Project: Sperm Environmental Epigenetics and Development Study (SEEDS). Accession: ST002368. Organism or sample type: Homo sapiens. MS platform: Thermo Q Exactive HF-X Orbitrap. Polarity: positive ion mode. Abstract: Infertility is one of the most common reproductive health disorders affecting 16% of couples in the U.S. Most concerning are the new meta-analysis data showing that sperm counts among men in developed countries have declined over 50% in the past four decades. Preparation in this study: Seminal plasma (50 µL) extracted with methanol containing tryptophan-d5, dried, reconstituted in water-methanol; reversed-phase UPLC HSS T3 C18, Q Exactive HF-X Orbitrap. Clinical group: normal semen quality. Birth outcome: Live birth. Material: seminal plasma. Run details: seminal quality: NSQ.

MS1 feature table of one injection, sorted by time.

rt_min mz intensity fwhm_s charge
1.14 112.011 8.2e6 4 -
1.14 125.023 7.5e6 4 -
1.14 189.039 7.2e6 4 -
1.14 291.011 7.1e6 4 -
1.14 181.072 6.7e6 6 -
1.14 131.023 6.4e6 4 -
1.14 215.008 4.4e6 4 -
1.14 101.023 4.1e6 4 -
1.14 119.034 3.9e6 4 -
1.14 129.016 3.7e6 13 -
1.14 310.113 3.7e6 9 -
1.14 161.044 3.7e6 6 -
1.14 207.050 3.6e6 4 -
1.14 75.044 1.7e6 11 -
1.14 189.005 1.7e6 11 -
1.14 203.066 1.4e6 17 -
1.14 128.991 1.3e6 8 -
1.14 430.490 1.2e6 8 -
1.17 250.128 1.4e7 6 1
1.17 247.129 7.4e6 7 -
1.17 232.118 6.0e6 6 -
1.17 140.071 4.3e6 4 -
1.17 361.919 2.6e6 5 -
1.17 362.170 1.7e6 6 -
1.19 170.033 1.5e7 5 -
1.19 315.466 1.0e7 5 3
1.19 185.031 1.0e7 3 -
1.19 423.008 6.8e6 10 1
1.19 187.114 1.5e6 6 -
1.19 222.061 1.3e6 7 -
1.19 245.150 1.3e6 18 -
1.21 223.064 2.1e7 78 -
1.21 106.050 7.8e6 27 -
1.21 615.036 3.0e6 9 -
1.21 203.103 3.0e6 8 -
1.21 304.114 2.9e6 8 -
1.21 219.097 1.6e6 5 -
1.21 436.106 1.5e6 10 -
1.21 309.129 1.3e6 5 -
1.21 574.211 1.2e6 8 -
1.21 190.071 1.1e6 13 -
1.22 438.981 2.5e7 10 1
1.22 188.111 2.0e7 9 1
1.22 175.119 2.0e7 5 -
1.22 230.990 1.3e7 9 -
1.22 280.090 9.9e6 7 -
1.22 145.050 9.2e6 23 -
1.22 241.082 6.4e6 5 -
1.22 409.019 6.2e6 10 -
1.22 428.978 5.4e6 10 1
1.22 253.067 5.3e6 8 -
1.22 404.035 3.9e6 5 2
1.22 431.881 3.3e6 5 -
1.22 369.522 2.2e6 5 -
1.22 299.117 2.2e6 12 -
1.22 152.071 2.1e6 5 -
1.22 436.986 1.8e6 9 -
1.22 127.087 1.6e6 4 -
1.22 472.117 1.4e6 4 -
1.22 433.978 1.2e6 6 -
1.25 282.120 2.6e7 3 -
1.25 391.183 1.5e7 4 3
1.25 394.645 1.1e7 7 2
1.25 368.659 6.5e6 4 -
1.25 334.656 3.3e6 4 -
1.25 334.907 1.9e6 3 -
1.25 305.967 1.0e6 10 -
1.27 302.098 1.4e7 9 1
1.27 172.097 9.8e6 6 -
1.27 445.873 2.5e6 4 -
1.27 340.558 1.7e6 5 -
1.27 169.011 1.5e6 13 -
1.27 227.066 1.4e6 9 -
1.27 209.056 1.2e6 6 -
1.28 211.099 2.2e7 3 -
1.28 420.188 1.4e7 3 1
1.28 159.028 1.2e7 5 -
1.28 138.043 1.2e7 3 -
1.28 357.820 7.6e6 5 3
1.28 319.140 5.9e6 5 -
1.28 292.959 5.7e6 11 -
1.28 324.080 4.1e6 9 -
1.28 276.987 3.6e6 11 -
1.28 536.227 2.7e6 3 -
1.28 320.145 2.7e6 5 -
1.28 246.134 1.4e6 6 -
1.28 248.992 1.1e6 9 -
1.28 134.005 1.0e6 8 -
1.30 130.050 1.3e7 5 -
1.30 291.951 3.2e6 6 -
1.30 113.023 2.6e6 6 -
1.30 401.178 2.2e6 6 -
1.30 136.076 1.4e6 6 -
1.32 249.153 2.4e7 5 -
1.32 154.086 5.4e6 4 -
1.32 319.146 3.9e6 5 -
1.34 281.074 6.8e6 3 -
1.34 451.539 2.4e6 3 -
1.34 130.058 2.0e6 6 -
1.34 190.082 1.6e6 9 -
1.34 130.040 1.5e6 6 -
1.34 130.055 1.4e6 7 -
1.34 226.069 1.2e6 7 -
1.34 130.023 1.1e6 6 -
1.36 525.218 2.4e7 5 2
1.36 350.481 1.8e7 5 3
1.36 505.244 1.2e7 5 2
1.36 178.057 1.0e7 5 -
1.36 251.124 9.2e6 6 -
1.36 229.155 9.1e6 44 1
1.36 501.242 5.5e6 5 -
1.36 322.502 5.1e6 5 -
1.36 389.130 4.5e6 3 -
1.36 223.047 4.1e6 3 -
1.36 136.011 4.1e6 5 -
1.36 351.074 3.4e6 5 -
1.36 117.000 2.9e6 5 -
1.36 307.100 1.5e6 5 -
1.36 288.090 1.4e6 5 -
1.36 296.574 1.3e6 5 -
1.36 459.025 1.2e6 5 -
1.36 429.122 1.2e6 5 -
1.36 427.076 1.1e6 5 -
1.38 236.060 2.3e7 5 1
1.38 232.052 2.0e7 5 -
1.38 111.011 1.7e7 5 -
1.38 96.995 1.4e7 5 -
1.38 266.998 8.9e6 5 -
1.38 149.027 7.9e6 5 -
1.38 160.051 7.4e6 5 -
1.38 190.538 7.2e6 5 -
1.38 203.223 6.3e6 7 1
1.38 192.102 5.8e6 5 -
1.38 297.031 5.4e6 5 -
1.38 160.047 5.4e6 5 -
1.38 430.727 4.5e6 4 -
1.38 490.731 4.4e6 5 -
1.38 191.073 4.3e6 5 -
1.38 251.035 3.9e6 5 -
1.38 161.044 3.9e6 6 -
1.38 327.490 3.9e6 5 -
1.38 147.047 3.2e6 5 -
1.38 123.011 3.1e6 5 -
1.38 251.026 2.6e6 5 -
1.38 136.014 2.6e6 5 -
1.38 137.008 2.5e6 5 -
1.38 135.022 2.3e6 5 -
1.38 126.017 2.2e6 5 -
1.38 95.016 1.9e6 5 -
1.38 311.996 1.9e6 5 -
1.38 191.590 1.9e6 6 -
1.38 313.004 1.8e6 5 -
1.38 210.076 1.7e6 10 -
1.38 133.032 1.7e6 7 -
1.38 249.076 1.6e6 5 -
1.38 309.640 1.4e6 5 -
1.38 275.035 1.4e6 5 -
1.38 265.990 1.4e6 5 -
1.38 584.195 1.3e6 6 -
1.38 447.132 1.2e6 5 -
1.38 292.601 1.2e6 12 -
1.40 346.124 9.1e6 5 -
1.40 278.066 2.2e6 7 -
1.40 171.113 1.3e6 5 -
1.40 213.545 1.2e6 7 -
1.42 118.123 1.2e7 19 -
1.42 229.975 1.1e7 9 1
1.42 281.074 6.2e6 4 -
1.42 153.035 5.8e6 9 -
1.42 118.026 5.7e6 5 -
1.42 214.002 3.6e6 11 -
1.42 232.013 3.5e6 9 -
1.42 85.048 3.3e6 10 -
1.42 615.285 2.8e6 5 -
1.42 313.012 1.8e6 7 -
1.42 359.017 1.5e6 7 -
1.42 260.993 1.4e6 9 -
1.42 174.014 1.3e6 6 -
1.42 140.002 1.1e6 9 -
1.44 175.024 5.9e6 5 -
1.44 227.103 1.8e6 18 -
1.44 245.113 1.7e6 19 -
1.44 404.518 1.6e6 7 3
1.44 203.053 1.6e6 14 -
1.47 111.008 1.3e7 4 -
1.47 154.048 3.2e6 4 -
1.47 162.076 3.2e6 6 -
1.47 87.044 3.1e6 6 -
1.47 184.058 2.7e6 5 -
1.47 132.066 2.4e6 6 -
1.47 186.149 2.3e6 6 -
1.47 158.017 1.3e6 5 -
1.47 215.139 1.1e6 12 -
1.49 136.953 8.7e6 16 -
1.49 323.818 5.9e6 5 -
1.49 90.948 3.7e6 12 -
1.49 159.013 3.3e6 19 -
1.49 269.161 2.8e6 5 -
1.49 104.963 2.4e6 10 -
1.49 160.133 1.8e6 5 -
1.49 164.948 1.5e6 16 -
1.49 190.964 1.1e6 16 -
1.49 122.974 1.1e6 12 -
1.49 187.008 1.1e6 9 -
1.50 332.122 2.7e7 5 -
1.50 102.970 1.4e7 16 -
1.50 147.077 1.2e7 5 -
1.50 128.046 1.2e7 5 -
1.50 150.969 9.9e6 11 -
1.50 120.981 9.7e6 10 -
1.50 132.958 9.1e6 17 -
1.50 163.977 8.3e6 10 -
1.50 219.134 7.3e6 4 -
1.50 149.961 6.5e6 11 -
1.50 116.986 4.0e6 17 -
1.50 134.997 2.9e6 18 -
1.50 148.976 2.3e6 8 -
1.50 294.117 2.0e6 11 -
1.50 172.993 1.9e6 9 -
1.50 224.067 1.6e6 131 -
1.50 191.972 1.5e6 16 -
1.50 142.061 1.4e6 4 -
1.50 298.082 1.4e6 57 -
1.50 174.991 1.2e6 10 -
1.50 111.023 1.1e6 7 -
1.53 110.035 1.3e7 4 -
1.53 190.071 1.0e7 7 -
1.53 212.053 4.4e6 7 -
1.53 119.048 4.1e6 8 -
1.53 130.965 1.3e6 17 -
1.53 199.108 1.2e6 21 -
1.55 356.419 1.8e7 6 -
1.55 266.796 1.8e7 3 -
1.55 180.102 1.6e6 10 -
1.57 183.078 2.8e7 4 1
1.57 107.049 2.8e7 7 1
1.57 103.054 2.7e7 6 1
1.57 109.065 2.0e7 6 1
1.57 200.128 1.2e7 3 -
1.57 361.139 6.4e6 6 -
1.57 120.057 5.4e6 4 -
1.57 123.042 5.2e6 4 -
1.57 108.081 4.4e6 6 -
1.57 117.057 4.4e6 7 -
1.57 164.071 3.1e6 9 -
1.57 93.070 2.9e6 8 -
1.57 123.035 2.0e6 4 -
1.57 598.148 1.9e6 4 -
1.57 89.039 1.6e6 3 -
1.57 281.051 1.3e6 22 -
1.57 97.040 1.3e6 59 -
1.57 123.069 1.3e6 4 -
1.57 254.102 1.2e6 4 -
1.57 94.065 1.1e6 9 -
1.58 729.328 1.2e7 6 1
1.58 123.047 4.8e6 4 -
1.58 181.074 4.7e6 6 -
1.58 135.068 4.1e6 4 -
1.58 125.048 3.8e6 4 -
1.58 626.295 3.1e6 3 -
1.58 371.145 2.7e6 4 -
1.58 123.053 1.9e6 4 -
1.58 149.048 1.5e6 6 -
1.58 134.060 1.1e6 7 -
1.60 182.088 1.9e7 4 -
1.60 266.033 3.4e6 7 -
1.60 384.141 3.1e6 11 -
1.60 123.048 2.9e6 6 -
1.60 165.068 1.9e6 6 -
1.62 204.063 2.3e7 8 1
1.62 554.209 8.5e6 4 -
1.62 282.006 3.1e6 7 -
1.62 101.023 2.2e6 8 -
1.62 81.070 2.0e6 56 -
1.62 166.086 2.0e6 5 -
1.62 261.144 1.3e6 6 -
1.62 110.071 1.0e6 14 -
1.64 73.065 1.2e7 28 -
1.64 239.100 7.5e6 8 1
1.64 297.082 6.5e6 159 -
1.64 224.063 3.0e6 109 -
1.64 299.062 2.7e6 10 -
1.64 225.043 2.1e6 71 -
1.64 392.126 1.4e6 11 -
1.66 102.970 1.5e7 6 -
1.66 150.969 1.0e7 8 -
1.66 120.981 1.0e7 6 -
1.66 132.958 9.3e6 6 -
1.66 136.953 9.3e6 8 -
1.66 163.977 8.6e6 8 -
1.66 84.960 8.4e6 6 -
1.66 149.961 7.1e6 6 -
1.66 118.943 6.6e6 9 -
1.66 254.785 5.3e6 5 -
1.66 98.984 4.8e6 5 -
1.66 116.986 4.3e6 9 -
1.66 153.127 3.6e6 19 -
1.66 159.013 3.4e6 6 -
1.66 134.997 3.1e6 6 -
1.66 326.123 2.7e6 8 -
1.66 164.985 2.6e6 6 -
1.66 104.963 2.5e6 8 -
1.66 167.972 2.3e6 6 -
1.66 206.045 2.1e6 5 -
1.66 172.993 2.1e6 6 -
1.66 129.018 2.0e6 5 -
1.66 177.956 1.9e6 5 -
1.66 181.987 1.8e6 7 -
1.66 173.029 1.8e6 5 -
1.66 458.176 1.7e6 8 -
1.66 164.948 1.6e6 8 -
1.66 191.972 1.5e6 5 -
1.66 108.958 1.3e6 5 -
1.66 135.945 1.3e6 5 -
1.66 102.115 1.3e6 5 -
1.66 111.023 1.2e6 5 -
1.66 149.003 1.1e6 5 -
1.66 178.964 1.1e6 6 -
1.66 123.945 1.1e6 5 -
1.66 122.974 1.1e6 5 -
1.66 152.969 1.1e6 5 -
1.69 200.128 2.5e7 4 -
1.69 244.079 1.1e7 6 -
1.69 203.223 8.3e6 39 -
1.69 344.134 7.6e6 9 1
1.69 295.807 7.4e6 5 3
1.69 241.155 7.2e6 35 -
1.69 215.016 4.9e6 6 -
1.69 322.077 3.6e6 5 -
1.69 213.123 3.2e6 15 -
1.69 192.102 3.2e6 4 -
1.69 344.059 2.7e6 5 -
1.69 74.096 1.9e6 35 -
1.69 129.139 1.8e6 29 -
1.69 440.885 1.2e6 5 -
1.70 264.050 1.5e7 5 2
1.70 115.039 1.3e7 6 -
1.70 230.186 1.2e7 5 -
1.70 395.117 1.1e7 6 1
1.70 114.032 7.7e6 5 -
1.70 417.866 5.9e6 6 -
1.70 133.050 5.5e6 5 -
1.70 345.001 5.0e6 5 -
1.70 343.993 3.5e6 4 -
1.70 376.158 3.1e6 9 -
1.70 418.534 1.5e6 6 -
1.70 475.203 1.0e6 7 -
1.73 288.203 2.4e7 5 -
1.73 373.135 2.3e7 10 -
1.73 443.206 2.1e7 4 2
1.73 386.085 1.4e7 5 -
1.73 96.008 1.2e7 5 -
1.73 511.129 8.2e6 6 -
1.73 542.058 7.3e6 5 -
1.73 508.622 6.2e6 4 -
1.73 187.108 5.1e6 7 -
1.73 97.028 4.9e6 6 -
1.73 543.066 4.5e6 5 -
1.73 262.128 4.5e6 6 -
1.73 95.024 3.5e6 5 -
1.73 496.215 3.4e6 4 -
1.73 284.113 2.2e6 8 -
1.73 268.056 1.8e6 6 -
1.73 283.033 1.8e6 6 -
1.73 390.138 1.2e6 6 -
1.75 132.073 7.7e6 5 -
1.75 115.075 6.1e6 7 -
1.75 132.085 4.8e6 3 -
1.75 132.119 3.9e6 5 -
1.75 132.120 3.8e6 5 -
1.75 132.022 3.6e6 15 -
1.75 132.117 2.5e6 5 -
1.75 132.083 2.4e6 5 -
1.75 314.123 1.5e6 7 -
1.75 315.645 1.4e6 6 -
1.75 152.071 1.3e6 10 -
1.75 172.133 1.1e6 9 -
1.75 142.086 1.1e6 10 -
1.76 470.186 1.6e7 5 1
1.76 263.196 1.6e7 6 -
1.76 132.112 1.3e7 6 -
1.76 132.130 1.2e7 5 -
1.76 255.095 1.1e7 5 -
1.76 132.114 1.0e7 5 -
1.76 132.089 9.0e6 5 1
1.76 87.094 8.1e6 5 -
1.76 132.094 8.0e6 6 1
1.76 132.075 6.3e6 5 -
1.76 132.085 3.4e6 5 -
1.76 365.614 2.3e6 3 2
1.76 132.042 2.3e6 5 -
1.76 114.091 2.3e6 7 -
1.76 132.161 2.0e6 6 -
1.76 75.032 1.8e6 5 -
1.76 70.073 1.5e6 6 -
1.76 97.065 1.3e6 8 -
1.76 202.119 1.0e6 10 -
1.78 132.107 1.4e7 6 -
1.78 132.108 1.3e7 6 -
1.78 132.115 3.8e6 4 -
